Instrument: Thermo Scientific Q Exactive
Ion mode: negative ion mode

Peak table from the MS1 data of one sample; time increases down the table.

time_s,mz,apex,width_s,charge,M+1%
357,140.996,2.5e5,2,-,-
357,575.996,1.9e5,9,-,-
357,292.003,8.1e4,7,-,-
357,155.032,8.1e4,8,-,-
357,374.006,7.2e4,7,-,-
357,82.003,2.0e5,3,-,-
357,140.799,1.5e5,7,-,-
357,141.195,1.2e5,10,-,-
357,141.233,6.9e4,7,-,-
358,140.910,3.0e5,14,-,-
358,140.986,2.3e5,3,-,-
358,203.032,2.1e5,15,-,-
358,553.011,2.0e5,9,-,-
358,140.988,1.9e5,4,-,-
358,140.977,1.5e5,10,-,-
358,283.060,1.4e5,10,-,-
358,143.071,1.4e5,4,-,-
358,226.081,6.6e4,7,-,-
359,130.060,2.1e5,3,-,-
359,140.856,1.7e5,6,-,-
359,141.235,1.0e5,7,-,-
359,97.026,4.5e4,10,-,-
359,113.993,6.7e4,6,-,-
360,83.025,3.3e5,6,-,-
360,545.015,2.1e5,8,-,-
360,141.178,2.0e5,4,-,-
360,932.526,1.8e5,13,-,-
360,921.046,1.4e5,4,-,-
360,140.969,1.2e5,12,-,-
360,404.003,5.0e4,10,-,-
360,529.037,4.5e4,7,-,-
360,141.042,3.1e5,7,-,-
360,615.995,2.8e5,7,2,45
360,469.353,2.6e5,4,-,-
360,740.002,2.3e5,5,-,-
360,780.001,2.2e5,5,-,-
360,141.040,2.0e5,5,-,-
360,739.500,1.4e5,4,-,-
360,551.445,1.3e5,3,-,-
361,627.018,1.3e5,6,-,-
